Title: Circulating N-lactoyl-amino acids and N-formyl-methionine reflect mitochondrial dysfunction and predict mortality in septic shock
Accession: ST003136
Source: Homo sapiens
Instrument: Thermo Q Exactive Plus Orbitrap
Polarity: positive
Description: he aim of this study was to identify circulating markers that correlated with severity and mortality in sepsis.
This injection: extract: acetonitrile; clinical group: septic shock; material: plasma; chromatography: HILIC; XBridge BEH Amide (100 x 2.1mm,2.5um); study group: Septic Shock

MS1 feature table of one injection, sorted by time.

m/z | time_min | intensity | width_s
136.934 | 5.45 | 1.3e6 | 7
268.982 | 5.45 | 8.4e5 | 5
279.111 | 5.45 | 5.6e5 | 14
274.910 | 5.45 | 4.8e5 | 7
136.993 | 5.45 | 4.4e5 | 8
412.764 | 5.45 | 3.8e5 | 6
376.806 | 5.45 | 3.5e5 | 14
365.087 | 5.45 | 3.5e5 | 14
84.911 | 5.45 | 2.9e5 | 13
136.951 | 5.45 | 2.8e5 | 12
169.961 | 5.45 | 2.8e5 | 6
474.765 | 5.45 | 2.6e5 | 6
136.958 | 5.45 | 2.4e5 | 12
263.002 | 5.45 | 2.2e5 | 5
632.760 | 5.45 | 2.2e5 | 7
218.043 | 5.45 | 2.2e5 | 7
377.087 | 5.45 | 1.7e5 | 13
232.074 | 5.45 | 1.6e5 | 6
414.762 | 5.45 | 1.6e5 | 5
314.845 | 5.45 | 1.5e5 | 5
476.763 | 5.45 | 1.5e5 | 5
634.740 | 5.45 | 1.1e5 | 5
330.819 | 5.47 | 1.3e6 | 14
709.008 | 5.47 | 1.3e6 | 5
180.872 | 5.47 | 1.2e6 | 14
374.809 | 5.47 | 9.8e5 | 14
122.925 | 5.47 | 8.6e5 | 13
472.786 | 5.47 | 8.4e5 | 13
414.897 | 5.47 | 6.8e5 | 10
551.169 | 5.47 | 6.0e5 | 6
276.850 | 5.47 | 5.9e5 | 14
630.781 | 5.47 | 5.7e5 | 12
220.902 | 5.47 | 5.3e5 | 9
194.905 | 5.47 | 5.2e5 | 13
428.795 | 5.47 | 4.0e5 | 7
570.762 | 5.47 | 3.8e5 | 7
668.736 | 5.47 | 3.6e5 | 6
766.713 | 5.47 | 3.5e5 | 10
608.718 | 5.47 | 3.3e5 | 6
432.851 | 5.47 | 3.1e5 | 10
632.783 | 5.47 | 3.0e5 | 10
474.784 | 5.47 | 3.0e5 | 13
166.951 | 5.47 | 2.9e5 | 10
356.855 | 5.47 | 2.7e5 | 7
477.096 | 5.47 | 2.6e5 | 5
586.812 | 5.47 | 2.6e5 | 9
416.895 | 5.47 | 2.5e5 | 7
806.669 | 5.47 | 2.1e5 | 5
572.761 | 5.47 | 2.1e5 | 12
320.877 | 5.47 | 2.0e5 | 9
474.803 | 5.47 | 1.9e5 | 10
706.695 | 5.47 | 1.9e5 | 10
454.832 | 5.47 | 1.9e5 | 9
526.772 | 5.47 | 1.7e5 | 12
572.742 | 5.47 | 1.5e5 | 6
589.125 | 5.47 | 1.5e5 | 5
624.750 | 5.47 | 1.5e5 | 12
534.805 | 5.47 | 1.4e5 | 12
308.850 | 5.47 | 1.4e5 | 9
534.786 | 5.47 | 1.3e5 | 12
86.909 | 5.47 | 1.3e5 | 14
334.874 | 5.49 | 1.9e6 | 10
372.186 | 5.49 | 1.8e6 | 5
238.913 | 5.49 | 1.7e6 | 10
724.802 | 5.49 | 1.6e6 | 6
431.072 | 5.49 | 1.6e6 | 6
140.936 | 5.49 | 1.5e6 | 13
568.783 | 5.49 | 1.5e6 | 10
664.981 | 5.49 | 1.3e6 | 5
628.803 | 5.49 | 1.3e6 | 10
530.827 | 5.49 | 1.2e6 | 10
764.737 | 5.49 | 1.1e6 | 6
486.838 | 5.49 | 9.6e5 | 10
318.879 | 5.49 | 9.0e5 | 9
138.920 | 5.49 | 8.9e5 | 16
532.845 | 5.49 | 8.0e5 | 9
434.867 | 5.49 | 7.5e5 | 9
822.779 | 5.49 | 7.0e5 | 5
256.982 | 5.49 | 6.4e5 | 10
862.715 | 5.49 | 6.1e5 | 9
584.815 | 5.49 | 5.8e5 | 10
666.980 | 5.49 | 5.8e5 | 3
112.896 | 5.49 | 5.5e5 | 13
630.824 | 5.49 | 5.3e5 | 6
388.861 | 5.49 | 5.1e5 | 10
77.927 | 5.49 | 5.1e5 | 13
336.872 | 5.49 | 5.1e5 | 12
532.806 | 5.49 | 5.0e5 | 6
294.880 | 5.49 | 4.0e5 | 12
960.691 | 5.49 | 3.9e5 | 5
110.027 | 5.49 | 3.7e5 | 5
864.711 | 5.49 | 3.7e5 | 7
824.778 | 5.49 | 3.7e5 | 5
376.825 | 5.49 | 3.6e5 | 10
962.682 | 5.49 | 3.5e5 | 6
804.672 | 5.49 | 3.0e5 | 6
920.756 | 5.49 | 2.0e5 | 7
728.800 | 5.49 | 1.8e5 | 7
670.761 | 5.49 | 1.7e5 | 5
236.903 | 5.49 | 1.7e5 | 12
